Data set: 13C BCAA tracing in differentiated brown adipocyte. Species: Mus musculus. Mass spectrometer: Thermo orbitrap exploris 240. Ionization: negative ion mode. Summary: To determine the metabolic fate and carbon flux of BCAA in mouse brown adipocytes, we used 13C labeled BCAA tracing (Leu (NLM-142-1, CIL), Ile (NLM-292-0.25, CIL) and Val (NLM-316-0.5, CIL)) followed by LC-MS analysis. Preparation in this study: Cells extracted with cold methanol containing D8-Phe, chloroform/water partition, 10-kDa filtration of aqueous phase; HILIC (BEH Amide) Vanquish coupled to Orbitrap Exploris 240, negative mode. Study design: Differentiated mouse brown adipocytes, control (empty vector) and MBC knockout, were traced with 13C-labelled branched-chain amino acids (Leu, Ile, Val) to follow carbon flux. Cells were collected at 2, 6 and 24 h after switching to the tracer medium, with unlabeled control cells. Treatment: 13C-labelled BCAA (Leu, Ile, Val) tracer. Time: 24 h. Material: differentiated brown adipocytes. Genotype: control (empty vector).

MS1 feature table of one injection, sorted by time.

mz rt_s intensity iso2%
440.151 32 1.1e5 -
162.954 32 9.9e4 -
235.954 32 8.7e4 -
349.241 32 8.1e4 -
410.162 33 9.1e5 -
126.905 33 6.5e5 -
441.253 33 5.9e5 -
305.176 33 3.9e5 -
315.137 33 3.1e5 -
455.268 33 3.0e5 -
179.038 33 2.7e5 -
187.042 33 2.6e5 -
201.023 33 2.5e5 -
239.970 33 2.3e5 -
426.136 33 2.3e5 -
160.957 33 2.1e5 -
665.392 33 1.7e5 -
383.142 33 1.7e5 -
156.001 33 1.7e5 -
233.085 33 1.6e5 -
425.109 33 1.3e5 -
230.013 33 1.3e5 -
469.284 33 1.2e5 -
489.190 33 1.2e5 -
495.140 33 1.1e5 -
377.236 33 1.0e5 -
495.336 33 7.4e4 -
161.045 33 7.3e4 -
212.002 33 1.1e6 -
167.038 33 4.7e5 -
183.012 33 4.6e5 -
651.376 33 4.2e5 -
258.122 33 3.1e5 -
659.342 33 2.9e5 -
437.258 33 2.6e5 -
673.358 33 2.3e5 -
423.161 33 2.1e5 -
96.960 33 1.6e5 -
81.297 33 1.4e5 -
243.992 33 1.3e5 -
194.856 33 1.1e5 -
248.582 33 1.1e5 -
281.134 33 1.1e5 -
209.933 33 1.0e5 -
446.233 33 9.0e4 -
603.407 33 8.1e4 -
221.875 33 8.0e4 -
305.023 33 7.8e4 -
281.060 34 8.5e5 -
179.989 34 7.1e5 -
396.146 34 6.8e5 -
637.361 34 6.4e5 -
200.986 34 5.0e5 -
467.305 34 4.9e5 -
483.169 34 4.9e5 -
623.345 34 3.4e5 -
272.621 34 2.6e5 -
412.120 34 2.2e5 -
409.145 34 1.8e5 -
282.058 34 1.7e5 -
369.127 34 1.6e5 -
77.793 34 1.5e5 -
695.414 34 1.3e5 -
156.999 34 1.2e5 -
475.175 34 1.2e5 -
72.993 34 1.2e5 -
156.005 34 1.1e5 -
481.123 34 1.1e5 -
165.023 34 1.1e5 -
379.156 35 6.6e5 -
382.130 35 5.4e5 -
202.071 35 4.7e5 -
337.185 35 3.6e5 -
113.991 35 3.0e5 -
281.143 35 2.6e5 -
202.065 35 2.2e5 -
116.035 35 1.9e5 -
138.971 35 1.8e5 -
114.993 35 1.4e5 -
236.109 35 1.2e5 -
116.921 35 7.4e4 -
309.153 35 7.8e5 -
323.169 35 6.8e5 -
547.262 36 9.3e5 -
295.137 36 6.8e5 -
758.439 36 6.0e5 -
360.062 36 5.7e5 -
569.244 36 4.2e5 -
698.417 36 2.8e5 -
497.093 36 2.1e5 -
297.047 37 9.8e5 -
91.022 37 9.8e5 -
561.073 37 4.4e5 -
179.038 37 3.0e5 -
416.022 37 2.2e5 -
91.021 37 1.6e5 -
265.075 37 1.6e5 -
135.076 37 1.1e5 -
209.045 37 9.6e4 -
112.052 37 9.3e4 -
84.993 37 8.9e4 -
130.957 37 8.8e4 -
203.074 38 1.0e6 -
266.120 38 8.0e5 -
221.155 38 4.3e5 -
483.079 38 2.4e5 -
292.946 38 2.3e5 -
180.030 38 1.8e5 -
212.075 38 1.6e5 -
336.964 38 1.5e5 -
75.009 38 1.5e5 -
129.031 38 1.4e5 -
396.931 38 1.3e5 -
109.942 38 1.0e5 -
412.904 38 9.3e4 -
392.905 38 8.4e4 -
232.925 39 7.1e5 -
299.027 39 6.6e5 -
126.996 39 6.3e5 -
159.064 39 6.1e5 -
285.044 39 4.9e5 -
314.928 39 4.4e5 -
254.961 39 3.5e5 -
154.947 39 1.6e5 -
374.894 39 1.5e5 -
437.040 39 1.3e5 -
232.979 39 1.1e5 -
196.994 39 1.1e5 -
121.089 39 8.7e4 -
155.961 39 7.4e4 -
136.108 39 7.3e4 -
172.958 40 9.0e5 -
82.954 40 5.9e5 -
166.015 40 2.0e5 -
84.951 40 1.8e5 -
94.005 40 1.7e5 -
277.185 40 1.7e5 -
131.944 40 8.7e4 -
135.945 41 5.7e5 -
483.011 41 4.2e5 -
124.991 41 3.8e5 -
188.986 41 2.2e5 -
183.005 41 2.1e5 -
237.150 41 1.8e5 -
137.941 41 1.8e5 -
204.954 41 1.7e5 -
111.947 41 1.5e5 -
115.040 41 7.6e4 -
350.208 42 1.0e6 -
149.010 42 8.0e5 -
130.944 42 6.4e5 -
115.921 42 5.8e5 -
121.972 42 2.5e5 -
241.087 42 2.5e5 -
121.944 42 2.1e5 -
92.928 42 2.0e5 -
222.953 42 8.6e4 -
196.025 42 8.6e5 -
144.046 42 6.1e5 -
193.087 42 3.7e5 -
431.301 42 3.0e5 -
309.207 42 2.4e5 -
98.025 42 1.0e5 -
203.087 43 8.4e5 -
202.069 43 8.4e5 -
202.087 43 8.3e5 -
253.142 43 7.5e5 -
203.086 43 7.4e5 -
461.312 43 6.9e5 -
157.123 43 5.8e5 -
365.267 43 5.4e5 -
202.090 43 5.3e5 -
269.139 43 4.8e5 -
79.957 43 4.6e5 -
153.986 43 4.3e5 -
179.071 43 3.8e5 -
227.997 43 3.3e5 -
309.171 43 3.1e5 -
223.134 43 3.1e5 -
485.312 43 2.8e5 -
323.190 43 2.3e5 -
213.150 43 2.0e5 -
165.019 43 1.9e5 -
169.123 43 1.9e5 -
353.210 43 1.7e5 -
183.139 43 1.5e5 -
153.092 43 1.4e5 -
183.103 43 1.1e5 -
238.959 44 9.1e5 -
344.219 44 6.6e5 -
341.244 44 3.5e5 -
379.197 44 2.9e5 -
340.210 44 2.6e5 -
235.182 44 2.5e5 -
267.091 44 2.1e5 -
305.023 44 9.3e4 -
132.868 44 7.8e4 -
211.947 45 1.1e6 -
210.950 45 9.2e5 -
316.921 45 8.9e5 -
225.927 45 6.7e5 -
356.171 45 5.6e5 -
243.899 45 5.1e5 -
267.024 45 4.5e5 -
401.899 45 3.5e5 -
332.896 45 3.0e5 -
223.020 45 2.3e5 -
330.007 45 2.2e5 -
138.056 45 2.2e5 -
235.974 45 2.1e5 -
245.895 45 2.0e5 -
247.918 45 2.0e5 -
236.992 45 1.9e5 -
417.873 45 1.8e5 -
219.978 45 1.6e5 -
148.970 45 1.1e5 -
408.914 45 1.1e5 -
183.043 45 7.6e4 -
374.880 45 7.4e4 -
244.897 46 6.8e5 -
143.991 46 5.8e5 -
162.940 46 4.4e5 -
124.984 46 2.7e5 -
231.043 46 1.1e5 -
508.313 46 7.8e4 -
193.051 46 7.6e4 -
113.991 47 7.4e5 -
225.111 47 2.1e5 -
289.959 47 1.7e5 -
169.017 47 1.5e5 -
239.127 47 7.5e5 -
253.112 47 5.1e5 -
242.101 47 1.2e5 -
321.130 47 1.1e5 -
255.101 47 1.1e5 -
252.116 47 8.1e4 -
126.936 48 3.0e5 -
245.043 48 2.8e5 -
229.145 48 2.4e5 -
119.017 48 2.0e5 -
248.018 48 2.0e5 -
116.973 48 1.8e5 -
220.999 48 1.0e5 -
286.984 48 8.3e4 -
209.045 48 8.2e4 -
215.082 48 7.7e4 -
241.022 49 5.5e5 -
292.015 49 3.3e5 70
284.970 49 2.7e5 -
237.080 49 1.8e5 -
286.968 49 1.7e5 -
329.989 49 8.9e4 -
327.992 49 7.8e4 -
84.993 49 7.6e4 -
179.038 50 3.5e5 -
337.024 50 2.2e5 -
338.240 50 1.1e5 -
130.957 50 9.6e4 -
310.903 50 8.3e4 -
190.949 51 9.1e5 -
160.974 51 7.6e5 19
205.072 51 2.6e5 -
287.945 51 2.1e5 -
289.942 51 1.5e5 -
166.015 51 1.2e5 -
393.268 51 9.3e4 -
153.978 51 8.8e4 -
228.034 51 7.5e4 -
241.217 52 3.6e5 -
206.997 52 2.8e5 -
298.955 52 9.5e4 -
262.923 52 9.3e4 -
189.077 52 9.1e4 -
227.202 52 9.7e5 -
225.186 52 1.9e5 -
213.186 52 1.3e5 -
323.190 52 1.2e5 -
260.926 52 9.5e4 -
309.205 52 9.4e4 -
233.973 52 7.3e4 -
133.992 53 4.1e5 -
91.055 53 2.0e5 -
127.004 53 1.5e5 -
239.970 53 7.8e4 -
179.038 54 3.0e5 -
215.038 54 1.9e5 -
149.025 54 1.7e5 -
321.106 54 1.1e5 -
159.981 54 1.0e5 -
211.059 55 8.6e5 -
112.955 55 6.5e5 -
214.033 55 6.2e5 -
277.181 55 2.3e5 -
361.032 55 1.3e5 -
295.158 55 1.3e5 -
113.007 55 1.3e5 -
251.114 55 1.2e5 -
184.938 55 1.1e5 -
189.011 55 9.4e4 -
155.017 55 8.7e4 -
183.043 55 7.5e4 -
112.004 56 6.6e5 -
236.027 56 3.3e5 -
233.053 56 2.5e5 -
146.025 56 1.8e5 -
173.072 56 1.8e5 -
223.061 56 1.7e5 -
281.134 56 1.4e5 -
375.144 56 1.0e5 -
113.025 56 9.7e4 -
369.124 56 9.4e4 -
71.014 56 9.4e4 -
129.070 56 8.7e4 -
84.993 56 8.0e4 -
415.322 57 5.8e5 -
203.962 57 3.8e5 -
286.124 57 2.9e5 -
101.061 57 2.6e5 -
95.952 57 2.3e5 -
307.177 57 2.1e5 -
511.310 57 2.0e5 -
205.960 57 1.9e5 -
203.056 57 1.7e5 -
378.118 57 1.7e5 -
230.007 57 1.7e5 -
299.082 57 1.5e5 -
278.012 57 1.3e5 -
191.056 57 1.3e5 -
482.295 57 1.2e5 -
155.108 57 1.0e5 -
363.029 57 8.6e4 -
461.160 57 8.4e4 -
193.034 58 7.3e5 -
129.060 58 7.2e5 79
281.101 58 3.9e5 -
344.219 58 3.6e5 -
303.095 58 3.2e5 -
79.957 58 2.7e5 -
451.206 58 2.4e5 -
195.032 58 2.4e5 -
268.098 58 2.3e5 -
457.303 58 2.1e5 -
207.087 58 2.0e5 -
186.046 58 1.8e5 -
372.098 58 1.7e5 -
341.244 58 1.7e5 -
417.306 58 1.7e5 -
219.050 58 1.2e5 -
134.092 58 9.7e4 -
225.044 58 9.0e4 -
191.039 58 8.2e4 -
247.103 58 7.7e4 -
175.068 58 7.6e4 -
334.902 58 7.6e5 -
106.078 58 6.1e5 -
332.905 58 4.5e5 -
309.115 58 4.4e5 -
202.090 58 3.9e5 -
231.064 58 3.5e5 -
336.899 58 3.4e5 -
187.015 58 3.2e5 -
445.186 58 2.4e5 -
137.941 58 2.4e5 -
202.056 58 2.2e5 -
428.098 58 1.8e5 -
286.118 58 1.6e5 -
277.088 58 1.6e5 -
439.166 58 1.5e5 -
209.009 58 1.4e5 -
305.031 58 1.3e5 -
345.079 58 9.9e4 -
292.138 59 3.0e5 -
355.011 59 1.6e5 -
216.076 59 1.5e5 -
351.099 59 1.2e5 -
197.933 59 1.2e5 -
357.007 59 9.4e4 -
249.098 59 8.5e4 -
430.095 59 8.2e4 -
187.042 60 5.6e5 -
203.088 60 4.7e5 -
133.069 60 4.7e5 -
224.910 60 2.9e5 -
89.043 60 2.2e5 -
273.111 60 2.0e5 -
225.927 60 1.9e5 -
311.145 60 1.5e5 -
483.971 60 1.1e5 -
154.037 60 1.1e5 -
90.083 60 9.7e4 -
340.996 61 5.5e5 -
135.070 61 5.3e5 -
222.913 61 2.3e5 -
182.989 61 2.2e5 -
351.010 61 2.0e5 -
135.060 61 2.0e5 -
306.156 61 1.4e5 -
178.923 61 1.3e5 -
135.051 61 9.8e4 -
505.082 61 8.6e4 -
